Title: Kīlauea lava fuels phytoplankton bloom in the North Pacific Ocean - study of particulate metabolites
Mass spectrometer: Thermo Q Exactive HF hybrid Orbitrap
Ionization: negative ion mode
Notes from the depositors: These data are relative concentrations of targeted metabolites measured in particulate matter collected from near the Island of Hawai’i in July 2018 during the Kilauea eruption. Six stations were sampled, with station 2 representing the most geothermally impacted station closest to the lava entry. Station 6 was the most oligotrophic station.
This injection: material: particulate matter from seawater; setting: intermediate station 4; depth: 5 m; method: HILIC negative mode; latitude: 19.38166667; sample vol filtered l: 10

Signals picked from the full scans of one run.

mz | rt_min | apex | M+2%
61.9871 | 11.30 | 1.4e6 | -
61.0015 | 11.33 | 3.7e5 | -
197.8076 | 11.37 | 2.9e6 | -
130.8883 | 11.37 | 9.3e5 | -
128.8912 | 11.37 | 8.2e5 | -
132.8854 | 11.37 | 3.8e5 | -
60.9830 | 11.41 | 4.1e5 | -
348.8700 | 11.44 | 6.3e5 | -
346.8723 | 11.46 | 8.4e5 | -
166.0537 | 11.47 | 4.9e5 | -
60.9829 | 11.49 | 4.3e5 | -
249.9769 | 11.50 | 5.2e5 | -
61.0004 | 11.52 | 4.7e5 | -
145.0610 | 11.54 | 6.0e5 | -
191.0557 | 11.55 | 5.7e5 | -
129.0184 | 11.55 | 4.3e5 | -
123.9011 | 11.57 | 8.5e5 | -
76.9689 | 11.61 | 9.0e5 | -
123.9011 | 11.61 | 8.0e5 | -
267.0726 | 11.63 | 7.0e6 | 2
389.1266 | 11.63 | 1.7e6 | -
262.1027 | 11.63 | 6.5e5 | -
391.1233 | 11.63 | 5.7e5 | -
94.9795 | 11.64 | 4.7e6 | -
353.1498 | 11.64 | 3.6e6 | -
178.0365 | 11.64 | 4.7e5 | -
352.1464 | 11.64 | 4.4e5 | -
287.1253 | 11.67 | 6.7e5 | -
331.1153 | 11.70 | 1.0e6 | -
219.0509 | 11.70 | 8.5e5 | -
60.9830 | 11.70 | 5.0e5 | -
165.0187 | 11.81 | 1.1e6 | -
121.0285 | 11.84 | 5.3e5 | -
92.9588 | 11.87 | 1.3e6 | -
123.9011 | 11.87 | 7.4e5 | -
133.9842 | 11.89 | 4.9e5 | -
60.0080 | 11.90 | 8.4e5 | -
106.0400 | 11.93 | 4.9e5 | -
115.0027 | 11.98 | 2.3e6 | -
71.0127 | 11.98 | 8.8e5 | -
60.9829 | 12.01 | 4.6e5 | -
78.9177 | 12.02 | 1.8e6 | -
76.9902 | 12.04 | 1.0e6 | -
74.0236 | 12.04 | 5.8e5 | -
165.0187 | 12.08 | 1.8e6 | -
121.0285 | 12.08 | 7.1e5 | -
351.0416 | 12.18 | 2.0e6 | -
60.9831 | 12.22 | 5.7e5 | -
346.0565 | 12.22 | 4.1e5 | -
78.9177 | 12.26 | 1.6e6 | -
123.9011 | 12.30 | 8.3e5 | -
102.0549 | 12.32 | 5.6e5 | -
60.9828 | 12.35 | 4.8e5 | -
78.9177 | 12.36 | 1.7e6 | -
146.0451 | 12.38 | 8.8e6 | 1
128.0344 | 12.38 | 1.3e6 | -
186.0254 | 12.38 | 1.2e6 | 13
102.0550 | 12.38 | 1.1e6 | -
317.0552 | 12.41 | 2.9e6 | 4
106.0400 | 12.47 | 5.9e5 | -
353.1498 | 12.49 | 3.4e6 | -
389.1266 | 12.49 | 8.7e5 | -
352.1464 | 12.50 | 4.5e5 | -
60.9830 | 12.52 | 5.3e5 | -
190.9745 | 12.53 | 5.2e5 | -
60.9831 | 12.64 | 5.2e5 | -
132.0293 | 12.65 | 1.0e6 | -
106.0400 | 12.72 | 4.7e5 | -
116.9275 | 12.86 | 4.7e5 | -
60.9831 | 12.87 | 5.6e5 | -
133.9842 | 12.92 | 5.3e5 | -
96.9687 | 13.00 | 9.4e5 | -
106.0400 | 13.04 | 4.1e5 | -
121.0435 | 13.07 | 6.9e6 | 1
125.8991 | 13.07 | 4.0e5 | -
117.0183 | 13.09 | 1.7e6 | -
77.0535 | 13.09 | 7.6e5 | -
60.9832 | 13.09 | 5.6e5 | -
73.0283 | 13.09 | 3.7e5 | -
96.9687 | 13.12 | 9.3e5 | -
102.9876 | 13.12 | 7.8e5 | -
96.9687 | 13.23 | 9.1e5 | -
106.0400 | 13.23 | 8.3e5 | -
107.0353 | 13.23 | 4.4e5 | -
171.0155 | 13.24 | 6.1e5 | -
134.8937 | 13.26 | 6.1e6 | -
116.9275 | 13.26 | 2.2e6 | -
148.9611 | 13.26 | 9.6e5 | -
194.9055 | 13.26 | 5.4e5 | -
61.1147 | 13.29 | 3.9e5 | -
60.8695 | 13.29 | 3.8e5 | -
145.0135 | 13.30 | 3.8e5 | -
75.9934 | 13.42 | 9.7e5 | -
102.9876 | 13.55 | 7.9e5 | -
61.0007 | 13.55 | 6.3e5 | -
132.9834 | 13.58 | 1.9e6 | -
134.8937 | 13.58 | 3.9e5 | -
74.9926 | 13.59 | 6.7e6 | -
106.0400 | 13.67 | 1.5e6 | -
60.9829 | 13.67 | 5.3e5 | -
109.0397 | 13.67 | 3.9e5 | -
165.0187 | 13.70 | 1.0e6 | -
133.0133 | 13.84 | 1.0e6 | -
60.9830 | 13.85 | 5.8e5 | -
103.0026 | 13.85 | 3.8e5 | -
114.9352 | 13.94 | 3.9e5 | -
62.9961 | 13.96 | 3.9e6 | -
76.9902 | 13.96 | 1.1e6 | -
106.0400 | 13.96 | 6.7e5 | -
107.0353 | 14.14 | 3.7e5 | -
106.0400 | 14.16 | 6.9e5 | -
60.9831 | 14.24 | 5.9e5 | -
90.9702 | 14.25 | 3.7e6 | -
60.8695 | 14.27 | 4.3e5 | -
206.9523 | 14.37 | 4.0e5 | -
75.9934 | 14.40 | 9.8e5 | -
60.9919 | 14.49 | 4.0e8 | -
171.9907 | 14.49 | 3.1e6 | -
106.0399 | 14.51 | 5.7e5 | -
532.7692 | 14.54 | 2.8e6 | -
550.7439 | 14.54 | 6.3e5 | -
331.8417 | 14.54 | 5.6e5 | -
197.9221 | 14.54 | 4.2e5 | -
176.9163 | 14.56 | 4.8e6 | -
412.8322 | 14.56 | 1.9e6 | 35
96.7136 | 14.56 | 1.8e6 | -
95.9832 | 14.56 | 1.5e6 | -
97.0293 | 14.56 | 6.8e5 | -
111.9462 | 14.56 | 6.2e5 | -
314.8648 | 14.57 | 6.5e7 | 25
196.9308 | 14.57 | 5.3e6 | -
332.8379 | 14.57 | 2.5e6 | -
140.9765 | 14.57 | 2.2e6 | -
292.8953 | 14.57 | 1.7e6 | -
81.9519 | 14.57 | 1.1e6 | -
95.9511 | 14.57 | 8.4e5 | -
178.9123 | 14.57 | 5.5e5 | -
560.8764 | 14.57 | 4.8e5 | -
96.9589 | 14.59 | 2.1e9 | 5
194.9271 | 14.59 | 3.3e8 | -
196.9229 | 14.59 | 3.1e7 | -
97.9583 | 14.59 | 1.7e7 | -
330.8424 | 14.59 | 1.5e7 | -
216.9091 | 14.59 | 1.6e6 | -
534.7661 | 14.59 | 1.5e6 | -
100.9589 | 14.59 | 1.1e6 | -
198.9186 | 14.59 | 9.2e5 | -
334.8352 | 14.59 | 6.6e5 | -
227.7373 | 14.59 | 6.4e5 | -
510.7998 | 14.59 | 6.0e5 | -
79.9562 | 14.60 | 1.7e7 | -
195.9265 | 14.60 | 5.0e6 | -
97.2051 | 14.60 | 2.2e6 | -
317.8608 | 14.60 | 1.4e6 | -
100.9541 | 14.60 | 5.9e5 | -
435.8017 | 14.60 | 4.8e5 | -
625.7937 | 14.60 | 3.8e5 | -
318.8572 | 14.62 | 1.7e6 | -
198.9271 | 14.62 | 6.4e5 | -
96.8890 | 14.62 | 6.3e5 | -
213.0728 | 14.62 | 4.5e5 | -
533.7701 | 14.63 | 1.1e6 | -
428.8096 | 14.63 | 6.6e5 | -
97.9583 | 14.67 | 1.5e7 | -
96.9942 | 14.67 | 5.8e5 | -
80.9640 | 14.67 | 5.7e5 | -
252.8738 | 14.67 | 5.3e5 | -
60.0080 | 14.69 | 1.4e6 | -
255.2333 | 14.69 | 6.3e5 | -
195.9314 | 14.71 | 9.4e5 | -
548.7469 | 14.72 | 1.3e6 | -
103.9978 | 14.72 | 4.7e5 | -
174.9368 | 14.74 | 1.7e6 | -
97.0293 | 14.75 | 6.8e5 | -
60.8694 | 14.75 | 3.7e5 | -
61.9955 | 14.77 | 4.9e6 | -
214.0707 | 14.78 | 2.6e6 | -
435.8019 | 14.78 | 5.5e5 | -
535.7668 | 14.78 | 4.5e5 | -
96.8699 | 14.79 | 5.9e5 | -
236.8837 | 14.81 | 7.4e5 | -
96.9085 | 14.81 | 5.7e5 | -
436.7989 | 14.83 | 4.6e5 | -
262.9027 | 14.84 | 7.7e5 | -
283.2647 | 14.84 | 3.7e5 | -
212.0749 | 14.86 | 6.1e7 | -
217.8974 | 14.86 | 1.3e6 | -
434.8011 | 14.86 | 9.0e5 | -
125.8991 | 14.86 | 4.9e5 | -
232.8744 | 14.87 | 2.2e6 | -
114.9352 | 14.89 | 5.1e5 | -
218.8938 | 14.92 | 1.6e6 | -
336.8342 | 14.92 | 5.9e5 | -
215.0741 | 14.92 | 4.5e5 | -
214.0807 | 14.92 | 4.4e5 | -
96.7136 | 14.93 | 8.3e5 | -
216.8967 | 14.96 | 8.0e6 | -
97.0090 | 14.96 | 5.6e5 | -
96.7137 | 15.02 | 7.2e5 | -
137.9399 | 15.04 | 1.2e6 | -
180.9121 | 15.04 | 4.1e5 | -
256.8771 | 15.05 | 5.9e5 | -
339.9047 | 15.05 | 5.2e5 | -
272.8550 | 15.07 | 3.7e5 | -
138.9370 | 15.08 | 1.2e6 | -
60.9833 | 15.08 | 5.7e5 | -
337.9066 | 15.10 | 1.1e6 | -
164.9344 | 15.10 | 9.3e5 | -
154.9054 | 15.10 | 7.6e5 | -
118.9410 | 15.10 | 4.8e5 | -
249.9769 | 15.10 | 4.3e5 | -
136.9392 | 15.11 | 9.4e6 | -
152.9168 | 15.11 | 3.0e6 | -
90.9702 | 15.11 | 1.9e6 | -
123.9011 | 15.11 | 1.0e6 | -
103.9978 | 15.11 | 4.9e5 | -
96.7137 | 15.14 | 4.7e5 | -
61.1147 | 15.16 | 4.9e5 | -
60.8695 | 15.16 | 4.2e5 | -
106.0399 | 15.17 | 6.9e5 | -
210.9080 | 15.17 | 3.8e5 | -
76.9689 | 15.19 | 4.3e5 | -
60.9830 | 15.20 | 6.4e5 | -
346.8723 | 15.25 | 5.4e5 | -
348.8700 | 15.25 | 4.3e5 | -
96.9686 | 15.40 | 4.8e5 | -
92.9588 | 15.42 | 3.8e5 | -
132.9834 | 15.43 | 1.2e6 | -
102.9876 | 15.51 | 6.8e5 | -
106.0400 | 15.62 | 8.2e5 | -
60.8695 | 15.62 | 3.7e5 | -
106.0400 | 15.79 | 1.2e6 | -
107.0352 | 15.79 | 4.7e5 | -
60.9829 | 15.80 | 5.6e5 | -
132.9834 | 15.83 | 1.3e6 | -
240.8710 | 15.97 | 7.4e5 | -
237.8714 | 15.97 | 5.1e5 | -
234.8722 | 16.01 | 5.1e5 | -
60.9831 | 16.02 | 5.8e5 | -
238.8702 | 16.02 | 5.6e5 | -
61.0010 | 16.04 | 5.2e5 | -
132.9834 | 16.12 | 1.5e6 | -
60.9830 | 16.21 | 5.8e5 | -
106.0400 | 16.27 | 1.1e6 | -
83.0239 | 16.27 | 4.1e5 | -
60.9830 | 16.47 | 6.1e5 | -
61.1147 | 16.53 | 4.2e5 | -
60.8694 | 16.53 | 3.9e5 | -
102.9876 | 16.56 | 8.1e5 | -
61.0012 | 16.67 | 4.4e5 | -
60.8694 | 16.67 | 4.4e5 | -
106.0400 | 16.69 | 1.2e6 | -
107.0352 | 16.69 | 3.7e5 | -
116.9275 | 16.70 | 4.7e6 | -
117.9277 | 16.72 | 5.4e5 | -
194.9055 | 16.73 | 7.0e5 | -
136.9391 | 16.75 | 6.7e5 | -
99.9247 | 16.75 | 3.7e5 | -
60.9829 | 16.83 | 6.0e5 | -
106.0400 | 16.86 | 1.7e6 | -
109.0397 | 16.86 | 6.6e5 | -
107.0352 | 16.86 | 6.6e5 | -
83.0239 | 16.86 | 5.7e5 | -
61.0006 | 16.91 | 6.4e5 | -
76.9902 | 16.94 | 1.1e6 | -
60.9829 | 16.95 | 5.3e5 | -
102.9876 | 16.98 | 8.5e5 | -
60.8695 | 17.01 | 3.9e5 | -
60.9830 | 17.04 | 6.1e5 | -
132.9834 | 17.12 | 1.6e6 | -
60.9830 | 17.14 | 6.7e5 | -
114.9353 | 17.15 | 4.0e5 | -
106.0400 | 17.18 | 7.0e5 | -
107.0352 | 17.18 | 4.1e5 | -
61.0017 | 17.20 | 4.6e5 | -
346.8724 | 17.24 | 4.0e5 | -
62.9961 | 17.33 | 4.3e6 | -
209.0089 | 17.37 | 4.3e5 | -
99.9247 | 17.43 | 6.0e5 | -
116.9275 | 17.46 | 8.2e6 | -
194.9055 | 17.46 | 1.0e6 | -
114.9330 | 17.46 | 4.7e5 | -
61.1147 | 17.46 | 4.4e5 | -
60.8695 | 17.46 | 3.9e5 | -
134.8937 | 17.46 | 3.8e5 | -
117.9277 | 17.47 | 9.6e5 | -
106.0400 | 17.52 | 6.8e5 | -
60.9830 | 17.53 | 6.1e5 | -
61.0016 | 17.61 | 4.2e5 | -
106.0400 | 17.75 | 6.9e5 | -
60.8694 | 17.80 | 4.0e5 | -
60.9827 | 17.87 | 5.3e5 | -
60.9830 | 17.92 | 6.7e5 | -
61.0017 | 17.98 | 4.2e5 | -
61.0006 | 18.00 | 6.6e5 | -
132.9834 | 18.03 | 1.7e6 | -
114.9352 | 18.04 | 3.9e5 | -
106.0399 | 18.12 | 5.3e5 | -
116.9275 | 18.13 | 1.2e6 | -
61.1147 | 18.16 | 4.1e5 | -
76.9902 | 18.32 | 1.2e6 | -
60.8694 | 18.33 | 3.7e5 | -
61.1146 | 18.43 | 4.0e5 | -
106.0400 | 18.49 | 1.4e6 | -
107.0352 | 18.49 | 6.2e5 | -
83.0239 | 18.49 | 5.1e5 | -
109.0397 | 18.49 | 4.5e5 | -
60.8694 | 18.50 | 4.1e5 | -
96.9590 | 18.55 | 1.1e6 | -
60.8694 | 18.63 | 4.3e5 | -
60.9830 | 18.64 | 6.9e5 | -
106.0400 | 18.67 | 1.1e6 | -
106.0400 | 18.73 | 1.3e6 | -
107.0352 | 18.73 | 7.2e5 | -
107.0352 | 18.79 | 5.1e5 | -
60.9831 | 18.86 | 5.8e5 | -
114.9352 | 18.92 | 4.0e5 | -
106.0400 | 18.95 | 1.1e6 | -
238.8918 | 18.95 | 8.7e5 | -
107.0352 | 18.95 | 4.3e5 | -
60.9832 | 19.01 | 6.3e5 | -
190.9745 | 19.07 | 4.7e5 | -
106.0400 | 19.12 | 6.1e5 | -
116.9275 | 19.16 | 8.2e5 | -
61.9954 | 19.29 | 5.2e6 | -
102.9876 | 19.32 | 9.1e5 | -
60.8694 | 19.36 | 4.1e5 | -
106.0400 | 19.50 | 7.8e5 | -
60.9830 | 19.56 | 6.5e5 | -
60.8695 | 19.59 | 3.9e5 | -
114.9352 | 19.62 | 4.2e5 | -
134.9810 | 19.75 | 5.4e5 | -
60.9829 | 19.76 | 6.5e5 | -
61.1147 | 19.81 | 4.2e5 | -
60.8696 | 19.82 | 3.9e5 | -
132.9834 | 19.84 | 1.6e6 | -
60.9831 | 19.93 | 6.5e5 | -
61.0012 | 19.93 | 5.1e5 | -
106.0400 | 20.15 | 1.3e6 | -
107.0353 | 20.15 | 6.0e5 | -
60.9829 | 20.19 | 5.7e5 | -
206.9522 | 20.19 | 4.4e5 | -
116.9275 | 20.25 | 1.8e7 | -
74.9926 | 20.25 | 8.8e6 | 15
90.9702 | 20.25 | 5.7e6 | -
96.9590 | 20.25 | 4.1e6 | -
117.9276 | 20.25 | 2.1e6 | -
132.9834 | 20.25 | 2.0e6 | -
102.9876 | 20.25 | 1.2e6 | -
114.9349 | 20.25 | 8.0e5 | -
99.9246 | 20.25 | 5.4e5 | -
105.9348 | 20.25 | 5.3e5 | -
133.9842 | 20.25 | 5.2e5 | -
109.0397 | 20.28 | 4.3e5 | -
114.9352 | 20.30 | 4.0e5 | -
148.9611 | 20.38 | 1.1e6 | -
61.1147 | 20.38 | 4.1e5 | -
60.9832 | 20.39 | 6.3e5 | -
107.0353 | 20.45 | 6.1e5 | -
106.0400 | 20.59 | 3.0e6 | -
109.0397 | 20.59 | 1.3e6 | -
83.0239 | 20.59 | 1.1e6 | -
107.0352 | 20.59 | 1.0e6 | -
60.9830 | 20.59 | 6.2e5 | -
68.0130 | 20.59 | 5.6e5 | -
145.0511 | 20.59 | 5.6e5 | -
91.0290 | 20.59 | 5.6e5 | -
65.0133 | 20.59 | 5.0e5 | -
132.0558 | 20.59 | 4.5e5 | -
92.0243 | 20.59 | 3.7e5 | -
107.0353 | 20.65 | 8.5e5 | -
132.0558 | 20.65 | 4.3e5 | -
60.8694 | 20.68 | 3.9e5 | -
114.9352 | 20.75 | 4.0e5 | -
106.0400 | 20.85 | 1.3e6 | -
107.0352 | 20.85 | 7.9e5 | -
83.0239 | 20.85 | 7.1e5 | -
60.8694 | 20.90 | 3.9e5 | -
62.9961 | 20.95 | 4.4e6 | -
114.9352 | 20.96 | 3.8e5 | -
61.1147 | 20.98 | 3.9e5 | -
106.0400 | 21.08 | 2.7e6 | -
107.0352 | 21.08 | 1.1e6 | -
83.0239 | 21.08 | 1.0e6 | -
109.0397 | 21.08 | 9.1e5 | -
145.0512 | 21.08 | 4.9e5 | -
68.0129 | 21.08 | 4.5e5 | -
91.0290 | 21.08 | 4.3e5 | -
65.0132 | 21.08 | 4.1e5 | -
132.9834 | 21.13 | 1.6e6 | -
60.9831 | 21.16 | 6.1e5 | -
94.9795 | 21.21 | 1.2e6 | -
60.9830 | 21.24 | 6.2e5 | -
106.0400 | 21.27 | 1.5e6 | -
107.0352 | 21.27 | 7.6e5 | -
132.9834 | 21.28 | 1.7e6 | -
76.9902 | 21.28 | 1.2e6 | -
60.9829 | 21.28 | 5.7e5 | -
132.0558 | 21.30 | 3.8e5 | -
61.0005 | 21.33 | 6.1e5 | -
